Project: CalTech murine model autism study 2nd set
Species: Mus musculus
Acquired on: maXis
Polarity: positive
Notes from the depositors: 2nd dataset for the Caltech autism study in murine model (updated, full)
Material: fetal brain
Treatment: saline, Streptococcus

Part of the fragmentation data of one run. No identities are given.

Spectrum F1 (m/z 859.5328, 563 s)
#mz,I(rel)
599.5042,999
600.5076,532
207.9974,453
184.0734,385
859.5317,325
313.2725,236
601.5157,216
673.5113,166
651.5283,160
269.2300,130
305.9831,115
856.4738,100
652.5359,96
284.0005,95

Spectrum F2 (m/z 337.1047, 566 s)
#mz,I(rel)
337.1045,999
208.1410,171
185.0202,161
288.8797,146
204.0899,120
254.2513,110
295.2018,105
307.1388,105
308.9006,100
319.2866,100
283.9532,95
205.8869,90

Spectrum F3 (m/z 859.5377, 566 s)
#mz,I(rel)
599.5046,999
208.0013,723
600.5002,410
184.0723,344
601.5132,215
313.2765,190
673.5129,160
856.5846,144
120.9672,122
203.1805,108
651.5347,106
305.9869,98
856.4593,68
857.5128,67

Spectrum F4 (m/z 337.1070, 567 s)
#mz,I(rel)
337.1020,999
335.2281,149
204.0493,124
321.9175,116
83.0822,108
122.1084,104
162.9064,104
247.0741,100
335.2738,95
326.8627,91
256.2677,87
290.2940,83
165.0196,75
126.0018,66

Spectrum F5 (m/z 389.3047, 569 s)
#mz,I(rel)
389.3042,999
387.1972,135
235.9675,30
178.1158,26
265.2571,24
332.2298,24
343.8610,24
338.2143,23
387.2830,22
166.9968,20
241.9698,18
374.3191,18
341.1977,16
384.3243,11

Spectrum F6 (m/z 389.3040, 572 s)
#mz,I(rel)
389.3040,999
387.2010,189
341.1935,83
387.1397,54
125.0011,52
312.1237,48
195.9390,44
272.9840,42
345.0255,40
241.1061,36

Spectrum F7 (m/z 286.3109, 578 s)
#mz,I(rel)
286.3084,999
261.8948,371
113.0596,245
253.9068,138
215.8877,122
232.8948,99
239.8795,99
107.0687,95
252.9198,95
238.8827,79
116.9670,75
251.9121,75
268.2698,75
280.9152,51

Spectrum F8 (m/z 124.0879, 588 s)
#mz,I(rel)
124.0875,999
80.0474,42

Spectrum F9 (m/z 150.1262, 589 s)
#mz,I(rel)
150.1264,999
92.8648,173
133.0773,119
91.0656,114

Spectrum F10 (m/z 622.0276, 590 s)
#mz,I(rel)
622.0292,999
619.3596,105
539.9934,68
619.4257,60
285.9575,57
106.0768,51
477.9872,51
191.9533,49
233.1710,44
475.9875,44
105.0700,43
455.9987,43
337.3526,42
302.8347,40

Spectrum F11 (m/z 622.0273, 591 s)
#mz,I(rel)
622.0303,999
619.3634,149
540.0123,101
243.9423,61
209.0837,53
353.9554,52
133.1001,51
354.0080,48
548.5640,47
169.0862,43
351.9694,43
573.3577,43
425.0975,39
97.1023,38

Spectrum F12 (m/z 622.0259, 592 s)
#mz,I(rel)
622.0291,999
619.3636,117
477.9876,107
245.9380,96
558.0114,90
455.9962,84
351.9626,82
540.0079,80
212.1391,74
266.9850,74
274.0966,70
619.4492,68
245.9832,66
214.9321,64

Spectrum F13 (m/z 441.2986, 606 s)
#mz,I(rel)
441.2996,999
167.0358,182
298.2443,152
337.1678,152
203.1278,148
319.8709,139
355.1945,139
133.0832,130
341.2332,126
372.1924,126
421.2399,122
161.9731,117
351.1836,113
174.9759,104

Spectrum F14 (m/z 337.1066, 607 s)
#mz,I(rel)
337.1061,999
335.2156,139
209.1147,113
226.9495,109
289.1778,109
319.1855,94
194.1013,86
317.2139,86

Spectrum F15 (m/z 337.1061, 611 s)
#mz,I(rel)
337.1065,999
111.1188,187
220.8836,182
219.0663,138
212.1948,113
117.9577,93
133.0694,79

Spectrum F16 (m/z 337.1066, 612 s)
#mz,I(rel)
337.1044,999
291.1359,109
335.2355,98
298.1637,92
139.0357,75
182.9554,70
322.1687,70
163.0721,67
172.1324,64
308.8997,64
335.2014,64
335.1687,61
317.1362,50
319.1507,47

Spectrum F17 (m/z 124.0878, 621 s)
#mz,I(rel)
124.0878,999
116.9721,193

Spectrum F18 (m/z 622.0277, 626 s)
#mz,I(rel)
622.0262,999
619.3622,100
245.9372,87
620.3721,77
247.9338,64
477.9942,64
351.9580,42
343.3006,41
618.4808,37
166.0913,35
540.0061,33
165.1591,32
248.9165,32
541.0207,32

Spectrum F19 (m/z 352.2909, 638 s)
#mz,I(rel)
184.0747,999
264.2711,295
343.2907,171
265.2762,109
343.7870,107
192.0860,105
322.2873,80
350.2865,60
185.0727,58
322.2455,58
184.2297,56
183.0000,54
98.9837,49
95.0862,45

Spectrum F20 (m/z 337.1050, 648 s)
#mz,I(rel)
337.1061,999
319.3028,88
85.1028,80
204.1358,75
163.1480,69
221.0804,69
335.2334,45
179.1835,43
183.0655,43

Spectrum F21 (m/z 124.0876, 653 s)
#mz,I(rel)
124.0874,999
123.0566,144
123.0892,64
123.9663,52
123.0103,36

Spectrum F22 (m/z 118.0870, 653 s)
#mz,I(rel)
118.0863,999
76.9338,36

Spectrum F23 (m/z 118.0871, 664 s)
#mz,I(rel)
118.0864,999
94.9396,36

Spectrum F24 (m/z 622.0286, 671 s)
#mz,I(rel)
622.0312,999
619.3726,286
243.9393,68
247.9341,67
117.0841,57
478.0002,54
246.9249,50
331.9559,48
620.3606,46
329.9565,41
619.3095,41
375.3002,36
297.1649,33
415.9745,32

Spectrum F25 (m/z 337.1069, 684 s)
#mz,I(rel)
337.1042,999
335.2020,144
297.3258,77
195.1255,70
198.0862,67
189.0043,64
198.1912,64
263.1364,57
226.2178,45
296.1504,38

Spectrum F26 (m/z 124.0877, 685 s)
#mz,I(rel)
124.0867,999
82.0367,15

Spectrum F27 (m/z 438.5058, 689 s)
#mz,I(rel)
438.5049,999
404.7572,147
349.1850,131
331.1775,102
174.9971,94
173.0129,65
177.0141,62
417.9890,53
340.3244,50
333.1806,49
395.7491,49
226.9708,48
272.9930,48
418.7703,48

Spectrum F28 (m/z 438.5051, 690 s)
#mz,I(rel)
438.5047,999
349.1929,100
367.2002,99
419.2535,71
240.0828,68
163.0200,67
118.9782,59
396.2296,59
89.0601,55
416.2698,54
109.1036,50
405.2976,50
231.0806,47
368.2001,46

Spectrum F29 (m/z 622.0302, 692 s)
#mz,I(rel)
622.0280,999
619.3651,547
620.3666,326
244.1662,141
573.3593,129
477.9954,108
267.9424,94
619.4596,92
333.9557,90
465.3475,76
185.1170,74
253.1892,74
99.0822,72
540.0081,72

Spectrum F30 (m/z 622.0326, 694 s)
#mz,I(rel)
622.0310,999
619.3681,481
620.3720,163
540.0096,129
619.4304,100
469.3062,70
245.9362,60
274.9310,59
149.1393,55
515.3055,52
395.9774,51
87.0480,44
410.2774,44
619.2356,44

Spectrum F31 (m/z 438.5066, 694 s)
#mz,I(rel)
438.5073,999
367.2030,112
350.1947,62
333.1741,41
163.0209,39
109.1043,38
404.7577,30
342.1137,29
194.0420,28
234.9496,27
147.0151,26
244.0764,25
256.9547,25
416.2740,25

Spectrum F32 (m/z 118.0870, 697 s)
#mz,I(rel)
118.0883,999
109.1325,53

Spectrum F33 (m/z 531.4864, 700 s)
#mz,I(rel)
531.4871,999
529.2516,42
137.1321,41
318.8169,41
267.2734,36
277.1230,36
87.0450,31
529.4537,31
528.4957,29
488.2447,23
513.0112,23
358.7369,22
508.0363,22
310.0410,21

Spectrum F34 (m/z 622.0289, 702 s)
#mz,I(rel)
622.0293,999
619.3613,513
620.3652,256
573.3673,112
285.9601,75
515.3129,75
515.3449,66
147.1215,64
181.1124,64
619.3099,64
85.9880,61
541.0137,61
255.1605,59
289.9399,59

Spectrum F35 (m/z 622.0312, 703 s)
#mz,I(rel)
622.0295,999
619.3680,615
620.3704,169
476.0049,100
331.9585,96
540.0026,85
287.9496,71
274.9392,69
615.1593,64
290.9294,59
117.0948,52
395.9730,52
356.3171,50
303.9755,44

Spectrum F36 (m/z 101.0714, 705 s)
#mz,I(rel)
101.0711,999
97.5085,37

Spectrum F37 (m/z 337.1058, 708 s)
#mz,I(rel)
337.1057,999
335.2186,400
335.1869,180
331.9640,122
269.0954,112
255.0890,103
165.0051,95
186.0833,90
277.2904,90
193.0905,85
258.8689,72
319.2556,63

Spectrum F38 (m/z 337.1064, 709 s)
#mz,I(rel)
337.1074,999
81.0700,170
335.2266,159
265.2149,139
208.2212,132
125.1337,85
260.8325,77
335.1477,54

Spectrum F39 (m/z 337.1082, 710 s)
#mz,I(rel)
337.1067,999
318.6780,142
226.9506,118
319.2635,111
164.0800,103
173.1569,99
157.1422,83
249.1038,79
268.2208,63

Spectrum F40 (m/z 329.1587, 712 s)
#mz,I(rel)
329.1613,999
263.8918,217
286.9106,217
234.9064,141
222.8579,130
184.1015,126
281.8965,95
141.0936,92
304.9950,92
230.8880,88
158.9678,84
282.2816,84
211.0821,80
235.9045,80

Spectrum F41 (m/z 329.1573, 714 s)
#mz,I(rel)
329.1572,999
263.8925,180
245.1236,111
261.9042,108
283.1496,108
253.9021,99
254.2066,96
140.9771,84
327.2112,84
235.1851,78
240.8847,78
327.2814,75
312.3287,72
310.3114,69

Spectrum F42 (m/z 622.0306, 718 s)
#mz,I(rel)
622.0308,999
619.3749,624
620.3685,345
573.3652,256
258.1683,134
607.3986,111
455.9870,101
87.0491,89
291.9651,81
247.9326,78
200.1221,64
289.9492,58
336.9430,58
618.9062,54

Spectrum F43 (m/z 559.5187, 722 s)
#mz,I(rel)
559.5193,999
457.2791,92
87.0442,74
557.3950,69
554.3691,55
515.3109,48
557.4841,45
206.1357,44
557.2292,42
235.1645,41
117.0764,38
503.2980,34
528.1864,34
184.8938,32

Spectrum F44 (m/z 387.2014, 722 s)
#mz,I(rel)
387.2020,999
385.2679,305
385.2132,119
339.3504,65
278.2533,63
115.9632,57
240.2031,44
254.1130,40
228.9043,36
304.9818,36

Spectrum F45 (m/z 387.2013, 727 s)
#mz,I(rel)
387.2033,999
385.2603,764
341.1965,135
162.9090,78
225.0538,63
339.3575,63
353.2828,52
339.2471,46
246.9510,44
385.1572,39
218.9155,37
330.3189,37
361.9701,35
379.9776,35

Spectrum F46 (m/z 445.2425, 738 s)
#mz,I(rel)
445.2400,999
443.3259,144
443.2896,83
422.9812,76
341.1865,64
399.2391,61
443.1995,56
284.1655,53
420.9792,51
171.1175,48
362.3381,48
443.3910,36
294.9436,35
399.9469,33

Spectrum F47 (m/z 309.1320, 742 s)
#mz,I(rel)
309.1353,999
155.0724,178
307.1511,168
118.9557,139
127.1505,139
173.1221,139
158.0037,135
307.2253,135
251.2003,115
282.1119,110
237.1043,101
173.0191,86
249.2235,86

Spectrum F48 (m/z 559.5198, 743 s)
#mz,I(rel)
559.5176,999
515.3183,67
556.3672,63
441.1058,46
557.5013,46
557.3495,36
556.3386,33
557.4589,33
115.0777,31
204.1263,29
517.4805,28
342.7927,27
87.0470,24
301.0018,24

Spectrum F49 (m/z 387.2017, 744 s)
#mz,I(rel)
387.1978,999
385.2476,311
385.2858,263
341.1890,94
360.0174,75
384.2812,71
162.9072,52
317.9916,50
80.9474,44
243.1735,42
238.8605,40
369.3020,40
385.2133,38
299.1947,29

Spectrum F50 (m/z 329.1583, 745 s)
#mz,I(rel)
329.1572,999
263.8932,219
281.9324,163
283.1584,129
266.9036,103
304.9304,103
117.9544,100
293.2228,100
295.2311,90
184.8839,86
258.1934,83
205.8887,76
213.8927,76
277.2181,76

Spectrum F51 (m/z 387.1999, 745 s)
#mz,I(rel)
387.1985,999
385.2574,620
385.2956,246
341.1977,145
381.8360,75
384.2866,73
344.7776,62
301.0158,57
80.9483,53
218.9203,48
135.0016,46
267.2491,46
132.9903,42
346.0442,37

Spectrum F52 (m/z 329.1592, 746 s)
#mz,I(rel)
329.1587,999
263.8934,308
281.9012,162
245.8798,149
136.0731,132
227.0810,109
253.9082,99
219.8800,93
287.9147,89
98.0593,86
201.1230,83
158.9901,79
244.8885,79
286.9114,79

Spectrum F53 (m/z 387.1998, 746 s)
#mz,I(rel)
387.2021,999
385.2569,430
385.2877,232
341.2032,100
341.1162,95
190.8991,87
218.9259,87
283.1657,84
385.1399,81
228.8965,75
385.3237,73
340.0091,64
385.1650,64
372.2560,61

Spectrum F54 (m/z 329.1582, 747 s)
#mz,I(rel)
329.1611,999
281.9012,230
263.8904,129
117.9640,126
327.2211,96
162.9122,91
255.9030,86
286.9878,76
279.9073,73
258.8934,71
283.9088,71
286.2610,71
245.8880,68
80.9498,66

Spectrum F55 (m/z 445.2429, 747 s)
#mz,I(rel)
445.2405,999
443.3081,250
379.2728,116
399.2280,85
381.2158,71
397.1619,71
135.9720,68
107.9665,64
218.0410,61
443.2477,61
266.9450,59
109.1015,57
285.9671,57
290.1427,57

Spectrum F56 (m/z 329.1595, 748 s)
#mz,I(rel)
329.1577,999
158.9646,195
286.9104,178
327.2464,142
212.8835,128
177.1236,124
258.8792,110
90.9758,96
222.8611,96
289.1516,96
286.3056,92
221.1577,89
252.9017,89
302.8284,85

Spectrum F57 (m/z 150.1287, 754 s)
#mz,I(rel)
150.1318,999
80.9475,107
134.0960,87
133.8867,66
148.1015,20

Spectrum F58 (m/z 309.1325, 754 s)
#mz,I(rel)
309.1323,999
270.2778,166
307.1559,141
123.1173,122
265.0675,115
80.9500,96
163.0013,89
228.9460,81
261.9788,78
97.1056,74
106.9468,74
192.9001,74
226.9477,59
280.0386,55

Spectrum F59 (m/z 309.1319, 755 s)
#mz,I(rel)
309.1312,999
307.1784,130
97.0893,103
238.8898,93
80.9501,89
242.8887,86
190.9010,82
224.1219,82
142.9001,72
140.9058,51

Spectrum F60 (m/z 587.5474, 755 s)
#mz,I(rel)
587.5490,999
310.3120,37
117.9630,31
422.7449,30
177.0178,29
585.9125,27
216.8787,26
584.2523,26
561.0125,25
554.9835,24
585.3611,24
157.1214,23
334.9990,23
334.2831,22
